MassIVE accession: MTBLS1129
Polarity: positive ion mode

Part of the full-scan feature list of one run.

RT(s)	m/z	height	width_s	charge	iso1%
16	203.221	2.9e5	2	1	10
16	265.143	4.5e4	2	1	11
17	129.135	8.2e4	3	1	8
17	112.109	5.4e4	3	1	6
18	146.162	4.2e4	2	-	-
18	110.006	3.4e5	2	-	-
18	128.017	2.5e5	2	-	-
18	241.999	1.4e5	1	1	27
18	223.987	9.1e4	1	-	-
18	123.037	7.6e4	2	1	15
18	111.007	4.3e4	2	-	-
18	112.004	4.3e4	2	-	-
19	130.085	1.8e5	1	1	5
19	147.111	5.0e4	1	-	-
20	207.049	1.2e5	1	-	-
20	191.075	1.1e5	1	1	7
20	343.025	8.7e4	1	-	-
20	223.023	7.4e4	2	-	-
20	358.998	5.8e4	2	-	-
20	304.894	4.3e4	1	-	-
20	258.896	2.1e5	1	-	-
20	462.861	1.5e5	1	1	5
20	122.923	1.5e5	1	-	-
20	478.836	1.4e5	1	-	-
20	274.870	1.4e5	2	-	-
20	394.873	1.1e5	1	-	-
20	190.911	8.1e4	1	-	-
20	410.848	8.0e4	1	-	-
20	446.887	7.7e4	1	-	-
20	378.900	6.5e4	1	-	-
20	206.883	5.8e4	2	-	-
20	546.822	5.8e4	1	-	-
20	530.849	5.6e4	1	-	-
20	494.810	5.3e4	1	-	-
20	614.811	5.2e4	1	-	-
20	226.948	5.1e4	1	-	-
20	598.838	4.9e4	1	-	-
20	219.080	4.3e4	2	-	-
20	235.056	1.2e5	2	-	-
20	251.029	6.7e4	1	-	-
21	296.066	1.3e6	1	1	6
21	280.092	3.4e5	2	1	7
21	175.117	5.9e5	2	1	6
21	203.051	4.2e5	2	1	5
21	222.028	1.9e5	2	-	-
21	206.053	1.7e5	2	-	-
22	184.072	2.2e6	1	1	4
22	258.110	1.7e6	2	1	5
22	104.106	1.1e6	2	1	4
22	130.048	1.0e5	1	-	-
22	162.110	5.1e5	2	1	6
22	219.047	1.5e5	2	-	-
22	98.983	2.9e5	2	-	-
22	365.105	1.2e5	2	1	10
22	381.078	5.3e4	2	1	14
22	118.085	5.8e5	2	1	4
22	287.242	1.1e5	1	-	-
22	112.997	5.1e4	2	-	-
23	132.076	1.9e6	2	-	-
23	90.053	1.1e5	1	1	2
23	133.076	7.2e4	2	-	-
23	146.115	5.4e4	2	-	-
23	134.116	6.3e4	2	1	8
23	116.068	5.0e4	2	-	-
23	144.099	4.0e5	2	-	-
24	160.131	1.0e5	1	1	8
24	247.041	6.2e4	3	-	-
24	112.048	4.8e4	2	-	-
24	192.157	5.5e4	2	1	11
24	204.123	1.5e6	2	1	8
26	177.956	1.0e5	9	-	-
31	214.917	1.2e6	1	-	-
31	84.958	1.1e6	1	-	-
31	298.041	1.2e5	1	1	14
31	279.093	7.5e4	2	-	-
33	112.050	9.1e4	2	-	-
33	192.159	5.0e4	2	1	9
33	169.037	4.5e5	2	-	-
33	174.992	1.4e5	3	1	4
33	219.017	1.3e5	2	1	6
34	204.123	1.5e6	2	1	7
34	123.056	1.4e6	2	1	4
35	133.031	1.2e5	3	-	-
35	150.056	4.6e4	2	1	5
35	346.037	6.1e4	3	1	13
35	308.093	7.2e5	3	1	8
35	179.048	5.0e4	3	1	6
36	137.047	3.1e6	3	1	8
36	159.027	1.8e5	3	-	-
36	220.999	1.2e5	2	-	-
36	119.035	8.2e4	3	-	-
36	137.317	7.0e4	2	-	-
41	153.041	5.1e5	3	-	-
41	348.069	1.2e5	4	1	10
45	202.180	6.0e5	5	1	9
49	152.056	7.6e4	8	-	-
50	261.057	5.2e4	6	1	8
50	329.031	1.2e5	6	1	12
50	113.034	5.2e4	5	-	-
51	267.059	2.4e5	4	1	8
52	136.076	3.2e5	4	-	-
52	165.054	2.5e5	4	1	7
52	182.081	1.8e5	4	1	9
52	123.044	1.3e5	4	1	6
52	119.048	1.0e5	4	1	8
52	147.044	9.6e4	4	1	8
55	189.007	6.2e4	3	-	-
56	248.149	9.9e4	6	1	10
60	132.101	6.2e4	3	1	7
60	216.053	6.2e4	3	-	-
61	214.917	1.2e6	1	-	-
61	84.958	1.2e6	1	-	-
61	186.921	2.5e5	2	-	-
61	344.875	2.2e5	1	-	-
61	298.041	1.2e5	2	-	-
61	232.927	1.2e5	2	-	-
61	279.092	7.9e4	1	-	-
61	316.052	4.2e4	1	-	-
62	613.158	2.2e5	4	1	18
62	651.106	4.8e4	4	1	23
62	326.058	2.1e5	4	2	21
62	484.116	7.7e4	4	1	15
62	345.030	7.1e4	6	2	24
63	307.084	8.2e5	4	2	20
63	308.084	8.8e4	5	1	6
74	268.103	1.8e5	4	1	11
75	136.062	6.3e4	5	1	6
78	218.139	4.6e4	3	-	-
87	306.081	5.8e4	7	-	-
87	152.057	4.4e5	5	-	-
87	574.161	6.9e4	5	1	19
87	284.099	6.0e4	6	-	-
88	137.047	1.7e6	6	1	4
88	559.155	9.6e5	5	1	17
88	353.041	8.1e4	6	1	12
88	220.999	5.2e4	5	-	-
88	291.070	5.6e5	8	1	8
88	307.044	1.1e5	10	-	-
91	214.917	1.1e6	1	-	-
91	84.958	1.1e6	1	1	1
91	186.922	2.5e5	3	-	-
91	232.927	1.1e5	1	-	-
91	298.041	1.1e5	1	1	8
91	279.093	6.9e4	1	-	-
91	316.052	4.2e4	1	-	-
98	214.090	7.3e4	131	-	-
99	173.078	4.7e4	5	-	-
103	143.998	1.4e5	51	-	-
106	188.067	6.6e4	4	1	8
113	152.056	4.5e4	2	-	-
114	120.082	2.7e6	3	1	10
114	103.055	6.0e5	2	1	6
114	166.086	5.5e5	3	1	8
114	95.049	6.2e4	3	1	6
114	250.038	5.7e4	2	1	12
114	118.066	5.4e4	2	-	-
114	120.336	5.2e4	2	-	-
116	320.096	3.5e5	2	1	10
116	617.204	6.6e4	2	1	20
116	336.069	4.9e4	2	1	12
117	593.301	5.6e4	2	1	25
121	214.917	1.2e6	1	1	4
121	84.958	1.1e6	1	-	-
121	186.921	2.3e5	2	-	-
121	232.927	1.2e5	2	-	-
121	298.041	9.5e4	1	-	-
121	279.093	7.1e4	1	-	-
122	427.226	2.0e5	2	2	40
126	172.073	9.2e5	2	1	5
126	128.047	2.2e5	2	-	-
127	217.107	4.2e5	2	1	7
128	230.141	9.1e4	2	-	-
130	501.142	4.5e4	2	2	35
130	232.154	4.9e4	2	-	-
131	125.987	1.8e5	66	-	-
133	232.154	9.4e4	2	1	10
133	297.169	1.6e5	2	2	32
134	365.213	3.2e5	2	2	31
134	517.262	4.2e4	2	-	-
134	302.196	1.2e5	2	1	13
138	261.130	1.2e5	2	1	10
139	276.137	2.5e5	2	1	11
140	485.359	5.5e4	2	1	22
140	188.071	2.2e6	2	1	9
140	146.060	3.2e5	2	1	8
140	118.066	1.9e5	2	1	6
140	144.081	1.8e5	1	1	8
140	205.097	8.3e4	2	1	10
140	170.060	6.6e4	2	1	10
140	159.092	4.3e4	2	-	-
142	143.998	7.3e4	66	-	-
143	534.291	8.0e4	3	3	84
143	400.975	4.3e4	2	2	36
144	534.296	6.7e4	2	3	100
144	437.265	6.2e4	2	2	49
144	437.260	6.9e4	3	2	44
145	442.561	6.8e4	2	3	62
146	305.158	8.7e4	2	1	11
147	686.317	2.6e5	2	1	25
147	362.637	1.1e5	2	2	32
147	362.641	1.0e5	2	2	36
149	477.564	4.3e4	2	3	74
151	214.917	1.2e6	1	-	-
151	84.958	1.1e6	1	-	-
151	186.922	2.3e5	1	-	-
151	344.875	2.1e5	1	-	-
151	232.927	1.2e5	1	-	-
151	298.042	7.3e4	1	-	-
152	510.585	8.2e5	2	3	78
152	765.368	1.1e5	2	2	78
152	392.677	8.0e4	2	2	36
152	392.928	6.4e4	2	-	-
152	523.231	7.5e4	3	3	97
153	396.872	9.1e4	2	3	59
154	349.184	9.5e4	2	1	13
154	327.200	4.5e4	2	1	12
154	547.760	6.7e4	2	2	52
156	246.170	4.9e4	2	1	11
156	583.278	4.6e4	2	2	51
156	828.421	4.8e5	2	-	-
156	834.414	1.1e5	2	-	-
156	993.304	1.1e5	2	1	28
156	715.503	7.5e4	2	-	-
156	715.645	6.0e4	2	-	-
156	994.104	5.8e4	2	-	-
156	709.937	1.0e6	2	1	1
156	710.081	9.9e5	2	1	0
156	710.226	7.2e5	2	-	-
156	828.090	6.8e5	2	-	-
156	709.795	6.7e5	2	1	5
156	827.925	4.8e5	2	3	139
156	710.367	4.3e5	2	-	-
156	621.323	2.7e5	2	-	-
156	621.445	2.6e5	2	-	-
156	710.509	2.3e5	2	-	-
156	709.649	2.2e5	2	1	41
156	621.577	1.9e5	2	-	-
156	621.200	1.8e5	2	2	70
156	827.755	1.6e5	2	1	84
156	993.504	1.5e5	2	1	10
156	993.705	1.3e5	2	1	4
156	993.906	1.0e5	2	-	-
156	834.245	8.5e4	2	3	122
156	715.361	8.0e4	2	-	-
156	834.749	7.4e4	2	1	5
156	621.823	6.4e4	2	-	-
156	621.068	6.1e4	2	1	20
156	715.217	5.3e4	2	1	7
157	316.212	2.1e5	2	1	13
160	393.211	8.7e4	2	1	13
160	388.254	5.8e4	2	1	17
160	706.087	7.2e4	2	1	3
160	706.229	6.6e4	2	-	-
160	667.096	5.7e4	2	-	-
160	706.370	4.9e4	2	-	-
160	705.946	4.7e4	2	1	7
160	823.594	4.7e4	2	-	-
161	417.453	6.5e4	2	2	44
161	543.616	2.9e5	2	3	85
161	417.704	5.5e4	2	-	-
161	814.914	4.6e4	2	2	84
162	777.885	6.5e4	2	2	53
162	541.285	5.4e4	2	2	52
162	758.973	1.1e5	2	-	-
162	758.770	9.8e4	2	1	10
162	759.176	8.3e4	2	-	-
162	948.463	5.4e4	2	1	10
162	759.378	4.8e4	2	-	-
162	948.213	4.5e4	2	2	87
162	758.575	4.4e4	2	1	56
165	432.281	9.0e4	2	1	15
166	437.235	7.5e4	2	1	16
167	397.228	1.0e5	2	2	41
167	248.223	1.1e5	2	1	11
168	501.286	4.2e4	2	2	50
169	578.307	2.2e5	2	3	97
169	429.479	4.6e4	2	2	46
169	429.733	4.4e4	2	-	-
169	433.985	9.9e4	2	2	45
169	434.233	9.3e4	2	-	-
169	434.481	4.3e4	3	-	-
170	476.305	8.9e4	2	1	17
170	481.261	6.6e4	2	1	18
172	469.754	3.4e5	2	-	-
172	469.506	3.1e5	2	2	53
172	625.666	1.4e5	2	3	100
172	470.251	6.4e4	2	-	-
173	393.204	7.1e5	2	2	35
173	393.456	6.2e5	2	-	-
173	523.932	3.4e5	2	3	85
173	393.959	6.8e4	2	-	-
173	402.690	5.1e4	2	2	40
173	785.390	4.9e4	2	2	84
173	521.305	4.7e4	2	1	9
173	402.938	4.5e4	2	-	-
173	474.912	4.2e4	2	3	93
175	520.332	7.5e4	2	-	-
175	525.289	4.6e4	2	-	-
176	532.623	1.0e5	2	3	88
177	400.239	6.0e4	2	3	66
177	448.211	1.3e5	2	3	73
177	599.847	5.6e4	3	2	63
178	196.169	9.1e4	159	-	-
179	564.358	6.3e4	2	1	23
179	459.482	1.8e5	2	-	-
179	459.232	1.7e5	2	2	54
179	611.972	7.0e4	2	3	123
181	214.917	1.2e6	1	-	-
181	84.958	1.0e6	1	-	-
181	186.921	2.3e5	3	-	-
181	344.875	2.2e5	1	-	-
181	279.092	6.5e4	2	1	3
181	298.042	6.3e4	2	-	-
182	608.385	4.8e4	2	1	25
185	481.571	5.1e4	2	-	-
186	238.099	8.9e4	2	1	13
186	423.573	8.3e4	2	3	69
187	470.761	2.0e5	2	2	54
189	713.687	7.0e4	2	3	111
190	182.191	4.1e5	2	1	11
192	286.227	4.3e4	2	2	39
200	705.229	4.4e4	3	-	-
201	536.284	4.7e4	2	2	57
207	243.133	6.7e4	3	-	-
207	242.132	6.5e5	2	1	10
207	168.059	5.1e5	2	1	7
207	186.068	4.4e4	2	1	12
208	522.808	4.6e4	2	2	49
211	214.917	1.1e6	1	-	-
211	84.958	9.8e5	1	-	-
211	344.876	2.0e5	1	-	-
211	232.927	1.0e5	2	-	-
211	279.092	6.1e4	1	1	16
211	298.041	5.6e4	2	-	-
213	218.212	9.5e4	2	1	11
213	171.149	8.9e4	2	1	9
213	712.048	5.1e4	3	3	120
214	678.575	7.1e4	2	1	5
214	678.775	6.9e4	2	-	-
214	847.970	6.5e4	2	2	63
214	848.220	5.9e4	2	-	-
214	678.976	4.6e4	2	-	-
217	233.077	1.1e5	2	1	10
218	646.579	7.6e4	3	2	42
218	646.326	4.9e4	2	2	121
226	761.917	5.8e4	2	-	-
227	914.095	4.7e4	2	1	6
227	762.077	4.5e4	2	-	-
227	761.749	4.3e4	2	3	117
241	214.917	1.1e6	1	-	-
241	84.958	1.0e6	1	-	-
241	344.876	2.0e5	2	-	-
241	232.927	1.0e5	1	-	-
241	279.093	5.9e4	1	-	-
241	298.042	4.9e4	2	-	-
253	471.183	4.8e4	2	1	16
256	435.168	1.8e5	3	1	18
256	246.241	1.4e5	3	1	11
257	187.127	1.4e5	3	1	8
259	261.110	4.3e4	3	1	13
263	412.285	7.1e4	2	1	25
263	430.293	5.2e4	2	1	25
264	261.110	1.2e5	3	1	11
271	214.917	1.1e6	1	-	-
271	84.958	1.0e6	1	-	-
271	344.876	2.1e5	2	-	-
271	232.927	1.1e5	2	-	-
271	279.093	6.2e4	1	-	-
271	298.041	4.6e4	2	-	-
279	158.154	1.1e5	3	1	9
283	225.195	4.8e4	3	-	-
290	355.263	1.7e5	3	1	21
290	373.274	4.7e4	3	1	23
294	274.276	4.2e5	2	1	14
295	230.249	4.5e4	3	-	-
297	290.268	1.0e5	2	1	15
298	616.177	2.6e5	3	1	32
301	214.917	1.1e6	1	-	-
301	84.958	1.0e6	1	-	-
301	186.922	2.1e5	2	-	-
301	232.927	9.6e4	2	-	-
301	279.093	6.1e4	2	1	13
301	125.987	2.0e5	126	-	-
303	200.239	8.0e4	3	1	13
303	97.992	5.1e4	135	-	-
306	491.228	7.8e4	2	1	20
306	215.158	5.7e4	3	1	11
307	242.285	2.1e5	3	-	-
308	254.249	7.1e4	3	1	14
319	280.263	1.6e5	2	1	16
319	387.322	5.7e4	3	1	20
325	268.264	6.4e4	2	1	17
327	459.248	6.5e5	3	1	19
327	475.221	1.5e5	3	1	19
328	413.337	7.3e4	2	1	23
331	214.917	9.9e5	1	-	-
331	84.958	9.6e5	1	-	-
331	344.875	1.7e5	1	-	-
331	232.927	9.2e4	3	-	-
332	357.278	7.4e4	3	1	23
